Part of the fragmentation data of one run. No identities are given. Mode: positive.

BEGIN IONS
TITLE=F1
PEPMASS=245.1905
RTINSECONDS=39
58.057 31
73.974 48
116.106 100
121.026 37
128.105 28
129.841 25
130.123 31
178.902 25
END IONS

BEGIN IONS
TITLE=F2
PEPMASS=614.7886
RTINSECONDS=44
127.078 21
148.041 24
148.063 28
149.048 19
185.209 23
192.058 32
203.044 28
233.051 100
234.064 29
235.066 23
274.958 23
305.209 27
318.966 24
336.023 27
360.978 62
361.967 20
395.351 35
587.171 23
END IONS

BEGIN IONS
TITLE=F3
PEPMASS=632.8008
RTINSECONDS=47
135.005 33
187.058 26
192.046 18
193.034 26
233.057 100
234.056 13
321.213 17
342.242 21
358.936 24
359.181 24
360.968 40
374.805 23
408.096 14
427.850 20
480.909 27
532.918 18
571.987 23
574.851 14
END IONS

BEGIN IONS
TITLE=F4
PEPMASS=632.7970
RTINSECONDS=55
128.951 32
148.043 25
150.021 39
187.056 37
192.054 48
215.054 32
233.053 100
234.064 29
289.054 25
314.965 35
320.966 22
330.843 24
342.986 31
348.809 26
360.974 87
361.971 26
372.831 24
517.768 22
END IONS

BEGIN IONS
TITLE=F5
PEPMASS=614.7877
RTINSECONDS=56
73.049 22
76.899 23
108.938 24
148.040 43
165.035 20
181.062 25
187.048 20
188.070 25
189.068 23
192.033 28
219.030 24
233.056 100
234.064 49
235.069 20
318.956 51
321.916 25
360.968 99
361.984 28
END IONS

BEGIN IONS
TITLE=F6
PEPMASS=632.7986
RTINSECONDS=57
147.879 15
148.053 18
159.051 15
165.038 16
177.783 14
192.049 23
193.057 11
200.886 12
219.045 16
233.058 70
234.057 18
306.898 15
322.073 14
340.932 14
360.970 100
361.973 30
422.225 15
480.831 15
END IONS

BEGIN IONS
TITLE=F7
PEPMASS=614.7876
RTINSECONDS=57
142.030 19
148.047 17
189.059 16
192.057 20
193.044 16
222.143 16
233.054 100
233.087 14
234.057 20
291.942 20
318.961 23
342.961 13
360.971 49
361.972 23
362.959 13
366.937 16
468.827 13
508.729 16
END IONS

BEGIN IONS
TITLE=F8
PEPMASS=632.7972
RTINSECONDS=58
168.185 14
192.045 22
226.899 12
233.020 10
233.052 34
234.065 28
237.057 10
243.266 11
255.170 12
319.934 23
330.953 11
340.779 13
342.957 12
360.966 100
361.969 26
362.981 11
364.775 13
382.937 15
END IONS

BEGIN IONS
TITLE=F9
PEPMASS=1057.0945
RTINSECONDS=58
136.076 27
154.080 45
314.952 34
565.954 26
567.755 21
630.794 28
631.689 22
634.699 21
705.739 23
734.687 33
774.762 20
778.695 38
828.657 22
884.636 22
921.985 31
939.918 23
943.998 100
944.995 27
END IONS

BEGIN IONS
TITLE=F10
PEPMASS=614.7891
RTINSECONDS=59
140.915 10
148.038 18
159.053 14
166.966 9
174.047 10
180.055 11
180.871 10
187.050 10
219.038 9
233.054 100
234.060 19
235.942 10
284.867 10
310.380 10
318.956 12
342.953 17
360.970 43
361.979 15
END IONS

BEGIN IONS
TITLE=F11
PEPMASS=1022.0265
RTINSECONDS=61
239.074 17
336.942 23
348.872 25
354.965 18
409.794 16
464.857 18
531.833 30
616.810 14
629.519 8
815.684 16
902.022 29
913.831 17
943.970 100
945.017 34
945.966 14
947.895 17
949.072 20
1006.049 34
END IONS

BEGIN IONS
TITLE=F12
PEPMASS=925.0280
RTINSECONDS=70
206.813 5
247.936 7
321.926 7
362.913 5
433.935 7
434.927 5
453.953 7
565.962 7
566.673 5
657.994 8
677.973 10
678.976 8
789.991 13
790.980 11
922.010 100
922.133 8
923.010 33
923.118 5
END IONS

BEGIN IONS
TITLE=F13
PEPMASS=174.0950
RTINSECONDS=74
103.052 17
125.026 58
130.070 69
131.068 24
138.945 42
141.973 42
146.093 63
153.949 28
156.959 43
158.051 41
159.071 100
END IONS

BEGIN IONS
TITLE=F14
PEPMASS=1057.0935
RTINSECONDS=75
53.080 38
136.075 76
137.080 23
139.052 36
409.109 26
638.776 23
678.479 25
722.399 28
756.647 28
786.851 24
806.264 31
828.528 45
922.019 27
931.295 25
941.454 25
943.990 100
944.053 36
945.008 38
END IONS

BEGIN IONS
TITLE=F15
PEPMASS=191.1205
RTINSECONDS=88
93.962 48
101.053 5
103.056 11
107.073 51
114.094 100
115.048 34
126.941 35
130.067 54
131.071 52
134.054 20
158.058 40
159.074 89
160.069 24
174.087 100
175.105 38
178.075 44
END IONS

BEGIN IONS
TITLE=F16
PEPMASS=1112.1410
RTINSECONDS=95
111.137 14
158.963 14
174.089 100
175.094 18
175.930 9
187.059 15
191.114 15
193.087 16
295.746 16
535.333 8
576.633 14
621.932 9
633.767 17
653.000 11
709.831 7
765.769 13
831.277 13
921.966 14
END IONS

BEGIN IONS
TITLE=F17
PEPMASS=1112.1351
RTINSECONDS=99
174.091 100
175.094 30
185.982 13
191.116 28
194.040 16
196.041 12
408.909 12
671.809 9
715.954 9
733.850 11
758.001 13
762.841 10
809.183 5
943.997 24
END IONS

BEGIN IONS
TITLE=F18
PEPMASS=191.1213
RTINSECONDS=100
104.931 11
116.060 19
128.064 22
130.064 51
131.051 22
133.051 18
141.059 19
144.086 28
154.070 4
158.061 25
159.065 100
160.061 11
160.079 15
167.867 18
172.073 9
174.085 40
END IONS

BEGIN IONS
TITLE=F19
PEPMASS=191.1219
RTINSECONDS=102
101.966 30
107.046 24
114.094 46
118.964 20
119.005 31
126.896 23
130.068 63
131.073 27
132.080 27
133.047 29
145.060 32
146.098 25
158.066 24
159.069 64
160.071 23
171.982 30
174.094 100
175.091 22
END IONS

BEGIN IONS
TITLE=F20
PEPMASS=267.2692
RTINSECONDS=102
117.059 57
135.003 34
156.974 34
159.069 100
160.069 49
162.904 40
174.092 99
175.107 33
178.088 52
END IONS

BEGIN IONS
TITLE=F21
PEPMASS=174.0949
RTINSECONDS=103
58.004 30
96.858 20
128.064 21
130.066 28
131.049 39
131.077 34
132.048 23
132.064 26
133.052 30
134.924 20
138.946 22
144.046 21
145.060 22
154.063 24
156.969 21
158.056 21
158.118 21
159.069 100
END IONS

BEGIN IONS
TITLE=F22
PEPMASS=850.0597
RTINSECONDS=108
359.936 20
379.071 24
563.971 35
569.819 26
579.729 14
603.976 23
604.334 12
614.450 20
617.226 25
677.951 11
753.120 30
775.625 19
807.998 100
809.013 8
810.016 29
810.055 25
813.855 11
END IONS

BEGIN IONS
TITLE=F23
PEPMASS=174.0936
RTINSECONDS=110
97.960 30
103.054 38
104.047 32
104.061 31
118.066 29
129.109 31
130.064 45
131.048 57
131.073 77
133.056 30
138.953 52
142.968 30
146.062 31
155.064 34
157.083 30
158.061 36
159.038 30
159.070 100
END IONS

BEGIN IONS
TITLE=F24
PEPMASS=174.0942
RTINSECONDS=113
77.890 21
103.056 18
116.045 17
117.091 20
118.065 17
119.079 19
128.847 21
129.062 18
130.063 69
131.049 32
131.073 46
133.053 42
146.060 27
146.095 20
147.058 18
158.061 23
159.067 100
172.078 29
END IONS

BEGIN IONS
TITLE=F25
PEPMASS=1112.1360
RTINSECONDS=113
82.886 6
85.941 6
146.091 6
174.092 100
174.131 5
175.095 22
176.091 7
191.116 11
196.046 7
250.883 5
429.090 5
621.793 5
623.810 5
708.325 4
731.011 8
789.981 5
829.378 5
1026.027 4
END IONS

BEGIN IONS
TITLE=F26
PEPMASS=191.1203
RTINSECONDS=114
104.050 14
129.067 29
130.067 60
131.047 22
131.074 68
132.072 24
133.051 27
134.064 16
140.051 15
146.097 30
154.061 15
155.065 15
158.057 24
159.070 100
160.075 25
173.085 22
174.092 28
175.094 29
END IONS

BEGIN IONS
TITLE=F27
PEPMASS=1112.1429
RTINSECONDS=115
67.037 8
71.887 7
119.901 5
141.052 5
142.954 7
146.096 6
146.886 5
158.066 9
159.073 6
173.101 5
174.092 100
175.097 39
191.051 6
191.119 23
576.800 7
893.770 6
899.216 5
922.009 6
END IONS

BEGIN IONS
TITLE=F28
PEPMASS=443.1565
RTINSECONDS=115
91.958 21
129.012 26
146.055 26
160.079 29
168.012 39
172.076 39
174.084 18
226.282 18
236.120 25
251.028 27
253.043 100
254.041 20
255.046 18
256.054 25
265.899 36
271.049 23
272.038 29
395.312 29
END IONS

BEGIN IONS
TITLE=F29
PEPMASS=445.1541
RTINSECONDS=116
160.074 22
163.034 19
169.079 26
172.066 20
174.097 26
188.094 20
213.117 27
235.991 19
251.024 83
252.035 16
253.039 100
255.039 18
256.048 23
257.052 20
267.000 18
269.030 21
283.800 18
347.020 20
END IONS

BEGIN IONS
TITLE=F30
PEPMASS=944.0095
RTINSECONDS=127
88.063 19
104.062 10
107.966 100
133.990 54
218.918 100
395.466 79
418.836 58
486.859 88
536.332 40
560.785 50
605.871 96
636.806 33
712.208 62
753.721 60
793.661 60
922.008 38
926.758 42
END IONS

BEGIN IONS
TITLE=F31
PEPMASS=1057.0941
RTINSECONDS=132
136.072 100
140.065 18
386.873 15
481.119 21
506.221 14
547.284 17
645.924 12
653.737 18
693.980 8
739.073 8
809.534 15
884.984 14
943.985 55
944.088 14
944.985 27
950.342 9
965.613 12
977.984 21
END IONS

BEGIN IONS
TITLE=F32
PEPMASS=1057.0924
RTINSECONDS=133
90.980 21
134.982 19
136.074 26
315.230 17
563.735 15
677.952 14
749.635 22
853.098 22
922.021 11
943.092 14
943.502 17
943.990 100
944.204 12
944.953 28
945.007 20
946.022 13
946.971 13
976.959 15
END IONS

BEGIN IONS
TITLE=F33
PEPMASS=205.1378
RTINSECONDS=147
119.081 26
128.958 14
129.073 14
130.893 23
131.074 51
132.052 24
133.054 17
144.063 22
144.079 20
145.061 28
146.108 21
156.977 13
158.973 20
159.069 100
160.031 18
160.072 23
174.088 69
186.958 17
END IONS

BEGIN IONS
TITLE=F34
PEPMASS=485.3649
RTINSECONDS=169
75.988 38
79.076 53
102.091 100
123.120 51
128.107 38
160.071 33
184.169 94
221.979 88
230.949 48
281.044 41
285.136 57
300.978 59
302.190 56
303.191 46
329.054 42
354.871 43
390.243 41
392.838 49
END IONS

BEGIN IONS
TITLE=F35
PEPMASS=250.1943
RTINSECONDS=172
95.082 27
112.117 17
116.108 100
117.959 25
123.113 25
131.972 21
132.080 27
142.125 19
145.049 20
158.099 23
158.908 21
168.924 25
183.071 29
198.187 28
200.908 18
202.111 43
203.120 17
229.120 20
END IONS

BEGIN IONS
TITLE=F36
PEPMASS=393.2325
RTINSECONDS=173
107.966 26
116.109 20
117.066 23
131.087 25
144.079 20
154.107 22
160.077 100
162.072 22
171.067 18
174.091 34
174.118 24
186.091 70
187.102 25
194.914 23
203.117 34
207.054 20
209.017 21
225.062 24
END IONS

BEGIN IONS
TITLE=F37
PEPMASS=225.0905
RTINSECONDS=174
66.052 10
82.036 9
96.047 9
101.954 11
105.037 10
107.071 12
108.069 19
113.003 14
117.106 12
119.058 28
120.066 11
127.965 10
133.077 100
134.076 11
135.089 10
137.095 9
151.086 9
207.077 10
END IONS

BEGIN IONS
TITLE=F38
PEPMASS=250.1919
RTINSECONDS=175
77.935 16
95.086 17
96.929 15
97.992 14
102.091 20
109.017 20
116.107 100
117.109 14
123.116 17
123.142 16
139.050 15
145.048 13
160.069 13
171.101 22
183.070 14
187.067 15
198.094 13
198.927 13
END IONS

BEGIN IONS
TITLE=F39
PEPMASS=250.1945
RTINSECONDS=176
91.054 23
101.030 23
102.092 64
103.032 34
103.094 21
104.968 22
116.109 30
120.058 33
123.119 100
142.137 31
145.041 24
146.960 25
186.091 21
189.070 21
192.112 21
210.817 22
237.041 28
247.108 23
END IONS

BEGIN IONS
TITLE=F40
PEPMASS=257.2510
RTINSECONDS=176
98.063 15
102.092 100
103.094 20
107.987 14
123.116 29
124.902 22
134.061 15
142.051 16
145.048 30
146.057 13
159.066 19
167.084 16
198.933 16
202.103 16
210.092 17
215.139 16
223.125 15
233.120 17
END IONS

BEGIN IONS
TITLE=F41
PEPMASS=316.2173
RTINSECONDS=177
66.011 15
96.049 18
96.088 16
102.091 100
105.031 15
108.090 15
115.036 34
118.929 18
123.118 50
134.096 16
157.044 18
184.167 18
198.941 16
205.904 16
216.126 15
219.024 15
253.896 18
261.880 18
END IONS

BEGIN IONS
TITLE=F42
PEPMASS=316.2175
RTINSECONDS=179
99.045 26
102.090 100
102.106 31
104.097 27
105.039 31
115.041 34
123.118 41
141.071 22
141.113 25
142.087 23
145.046 26
166.082 22
181.053 24
184.092 32
200.079 32
200.945 24
211.097 27
260.044 32
END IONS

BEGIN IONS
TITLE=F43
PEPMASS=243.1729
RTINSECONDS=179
100.959 29
114.958 40
116.103 35
117.111 35
127.161 26
143.120 100
144.134 34
145.046 25
156.989 35
165.997 28
167.089 28
172.103 30
185.949 34
186.093 34
196.908 28
200.857 33
215.173 34
227.076 28
END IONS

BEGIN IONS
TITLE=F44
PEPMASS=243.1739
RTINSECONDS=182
77.925 31
116.106 100
123.003 31
142.087 27
143.118 78
144.120 23
156.085 31
159.031 28
170.097 35
171.116 31
175.898 19
178.907 31
215.181 40
END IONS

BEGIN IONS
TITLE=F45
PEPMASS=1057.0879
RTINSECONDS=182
136.080 100
188.108 39
331.079 39
425.843 24
508.221 34
608.957 26
628.901 21
675.679 28
710.765 29
714.112 27
721.812 36
765.769 22
800.967 28
855.099 23
889.889 42
944.001 66
944.156 27
945.007 31
END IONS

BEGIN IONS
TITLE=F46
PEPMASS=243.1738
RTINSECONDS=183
78.004 12
100.043 11
105.070 11
114.881 10
116.107 36
125.106 11
141.047 9
143.118 100
144.123 15
154.068 11
154.107 12
160.082 11
166.046 12
168.913 10
171.109 21
177.995 10
186.123 11
186.931 10
END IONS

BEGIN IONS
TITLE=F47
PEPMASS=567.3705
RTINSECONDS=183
134.941 24
135.927 22
140.002 30
145.051 22
167.166 27
174.011 22
202.108 100
203.109 29
223.149 24
228.124 25
244.070 28
323.092 24
324.215 26
336.347 31
382.419 24
485.278 24
486.311 25
511.308 34
END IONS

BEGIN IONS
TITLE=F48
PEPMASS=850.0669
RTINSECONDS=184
143.946 96
202.103 73
227.133 90
245.153 94
322.037 82
379.975 76
387.970 78
553.012 80
563.967 71
567.100 71
573.931 90
582.776 73
607.460 100
608.470 71
711.263 75
740.421 73
768.468 94
807.998 88
END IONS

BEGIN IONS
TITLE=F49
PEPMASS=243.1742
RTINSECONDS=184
115.061 16
116.105 36
118.071 17
126.059 22
131.052 27
140.915 17
143.118 100
144.116 17
155.916 23
157.923 26
159.031 25
167.970 16
169.094 17
171.112 20
185.115 19
185.903 23
212.113 22
213.169 17
END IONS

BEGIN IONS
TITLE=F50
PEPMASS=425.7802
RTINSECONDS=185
95.090 34
120.076 35
123.122 39
124.121 28
143.096 28
145.053 88
156.090 33
202.109 100
241.159 32
245.147 47
265.175 31
266.883 28
284.689 29
286.182 31
293.948 35
295.191 30
325.220 32
327.233 28
END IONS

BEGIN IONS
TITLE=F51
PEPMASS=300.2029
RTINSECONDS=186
46.026 30
97.078 38
99.045 31
102.093 83
115.054 45
119.999 34
123.116 100
123.983 37
135.059 37
145.048 92
156.095 33
159.066 42
162.892 31
202.105 97
205.984 37
208.968 31
216.122 53
253.909 34
END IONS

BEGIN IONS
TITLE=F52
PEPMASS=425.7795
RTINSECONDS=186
118.095 26
123.116 49
126.057 24
128.981 23
136.009 30
143.093 25
162.080 23
166.175 25
184.133 28
202.106 100
228.122 47
284.709 32
285.179 67
285.691 25
298.194 26
331.122 23
350.879 25
406.257 23
END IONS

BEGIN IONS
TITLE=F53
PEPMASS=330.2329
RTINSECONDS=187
108.936 20
116.049 17
116.106 100
117.098 19
117.113 23
124.124 16
128.107 16
142.118 17
144.912 15
171.106 24
177.849 21
217.093 17
226.971 16
233.917 19
241.159 26
268.988 16
272.206 20
284.099 17
END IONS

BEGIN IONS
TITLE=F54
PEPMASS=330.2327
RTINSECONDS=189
69.983 11
93.001 10
95.083 13
107.083 10
115.038 24
116.107 100
116.969 10
119.012 11
123.119 31
142.124 15
150.871 13
153.030 10
161.910 10
186.091 10
192.871 10
210.993 11
214.957 13
294.907 11
END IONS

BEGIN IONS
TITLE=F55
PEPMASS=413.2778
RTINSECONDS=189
99.043 40
115.041 52
130.129 33
135.969 30
144.106 55
153.103 64
159.066 86
162.986 35
181.844 38
199.101 35
202.117 44
205.005 45
206.965 37
210.074 40
216.122 100
259.117 33
293.048 47
316.125 33
END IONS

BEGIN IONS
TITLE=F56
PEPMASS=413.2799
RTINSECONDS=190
76.899 34
99.045 43
116.109 41
125.104 33
128.098 38
144.097 72
145.045 34
149.106 37
153.102 100
157.911 36
159.063 67
167.081 33
171.116 33
198.086 36
202.112 88
216.121 98
298.208 37
308.129 35
END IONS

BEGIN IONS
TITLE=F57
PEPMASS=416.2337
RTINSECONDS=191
101.063 19
116.107 19
123.108 17
127.089 18
133.051 18
144.102 19
145.048 57
146.062 19
153.099 21
154.109 25
159.066 50
160.065 18
201.094 17
202.107 100
203.109 19
216.123 30
227.983 19
273.014 22
END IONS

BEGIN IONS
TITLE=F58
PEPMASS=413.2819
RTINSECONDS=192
99.049 19
125.104 22
142.084 20
144.101 25
145.048 89
145.113 24
153.105 100
154.109 43
169.097 21
181.099 20
188.185 19
198.100 19
203.032 22
218.062 22
245.147 19
289.932 23
341.109 21
385.266 21
END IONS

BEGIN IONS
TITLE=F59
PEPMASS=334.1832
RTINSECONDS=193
115.044 28
120.002 16
120.056 100
121.096 17
122.054 21
144.083 22
145.072 19
147.112 17
159.063 16
161.040 24
186.083 16
191.142 22
202.112 25
205.045 19
234.103 17
237.928 17
304.111 20
330.120 17
END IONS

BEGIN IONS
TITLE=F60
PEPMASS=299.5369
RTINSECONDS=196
95.082 28
100.051 29
101.954 33
102.022 27
116.107 100
123.120 61
139.005 23
143.096 23
145.049 30
146.050 25
147.054 36
153.066 26
159.068 45
164.968 29
170.160 28
173.080 26
182.941 24
202.103 29
END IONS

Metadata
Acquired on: maXis
This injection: dose: 10 µM; run type: standard; extract: methanol
Title: NIH Pharmacologically Active Library
